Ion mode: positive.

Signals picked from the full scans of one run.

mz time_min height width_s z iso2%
623.632 17.66 2.4e1 4 - -
584.521 17.66 2.1e1 5 - -
877.843 17.66 1.3e1 5 - -
537.910 17.66 1.9e1 6 - -
505.441 17.66 1.6e1 4 - -
518.460 17.66 1.5e1 7 - -
604.572 17.67 4.1e1 7 - -
588.538 17.67 3.3e1 9 - -
698.637 17.67 2.3e1 4 - -
512.519 17.67 1.7e1 4 - -
566.896 17.68 4.2e1 8 - -
581.581 17.68 2.0e1 9 - -
595.589 17.69 3.6e1 6 - -
498.896 17.69 3.2e1 3 - -
406.328 17.69 1.7e1 5 - -
627.559 17.69 1.7e1 5 - -
495.462 17.69 1.0e1 4 - -
326.884 17.70 3.0e1 5 - -
577.542 17.70 2.8e1 7 - -
631.591 17.70 2.2e1 4 - -
589.542 17.70 2.2e1 4 - -
129.988 17.71 3.7e1 10 - -
602.559 17.72 3.2e1 9 - -
573.502 17.72 2.2e1 8 - -
401.942 17.72 1.9e1 5 - -
539.535 17.72 1.9e1 3 - -
721.778 17.72 8.1e0 5 - -
273.171 17.72 3.6e1 6 - -
538.520 17.72 3.2e1 8 - -
575.507 17.72 3.1e1 6 - -
593.572 17.72 2.6e1 4 - -
579.549 17.72 2.5e1 5 - -
547.488 17.72 2.0e1 4 - -
229.142 17.72 1.6e1 5 - -
570.600 17.72 1.3e1 6 - -
147.931 17.72 1.3e1 5 - -
582.589 17.73 4.1e1 12 - -
540.550 17.73 3.7e1 6 - -
652.658 17.73 3.4e1 5 - -
614.550 17.73 2.6e1 7 - -
586.525 17.73 2.2e1 6 - -
508.485 17.73 1.9e1 4 - -
685.650 17.73 1.4e1 5 - -
751.529 17.73 1.0e1 4 - -
548.513 17.74 3.1e1 7 - -
522.493 17.74 2.3e1 6 - -
621.629 17.74 2.2e1 5 - -
619.597 17.74 1.9e1 4 - -
301.160 17.74 1.4e1 3 - -
575.531 17.75 2.8e1 4 - -
692.707 17.75 2.5e1 3 - -
570.478 17.75 1.8e1 3 - -
339.344 17.75 1.5e1 4 - -
598.522 17.75 1.4e1 5 - -
568.565 17.76 4.0e1 4 - -
554.555 17.76 3.8e1 10 - -
654.592 17.76 2.0e1 4 - -
597.498 17.76 1.7e1 3 - -
560.508 17.77 3.3e1 8 - -
581.575 17.77 2.5e1 5 - -
644.598 17.77 2.9e1 3 - -
630.598 17.77 2.6e1 5 - -
534.493 17.77 2.5e1 3 - -
339.351 17.77 1.7e1 5 - -
527.841 17.79 3.6e1 4 - -
328.884 17.82 2.4e1 4 - -
625.652 17.82 2.2e1 6 - -
877.509 17.82 2.0e1 3 - -
158.001 17.84 4.1e1 3 - -
124.960 17.84 2.6e1 4 - -
217.867 17.84 2.4e1 7 - -
204.972 17.85 1.9e1 4 - -
225.899 17.88 1.3e1 4 - -
392.792 17.88 1.3e1 5 - -
354.840 17.88 3.7e1 4 - -
579.635 17.88 1.1e1 4 - -
295.863 17.89 2.5e1 3 - -
176.967 17.89 2.4e1 8 - -
138.966 17.90 1.2e1 4 - -
377.792 17.90 9.2e0 7 - -
153.953 17.91 2.6e1 3 - -
127.969 17.91 2.0e1 6 - -
110.972 17.91 1.0e1 4 - -
271.899 17.93 2.6e1 6 - -
140.995 17.93 1.7e1 3 - -
127.454 17.93 1.5e1 4 - -
148.969 17.93 1.5e1 6 - -
262.862 17.94 3.6e1 5 - -
146.977 17.94 1.8e1 3 - -
126.962 17.94 2.2e1 5 - -
263.867 17.95 4.2e1 7 - -
494.813 17.95 3.9e1 7 - -
110.520 17.96 3.5e1 15 - -
509.705 17.96 2.5e1 2 - -
127.458 17.96 1.8e1 9 - -
521.724 17.96 1.2e1 4 - -
464.737 17.97 1.7e1 3 - -
671.615 17.97 7.1e0 5 - -
294.869 17.98 2.1e1 5 - -
111.519 17.98 1.9e1 4 - -
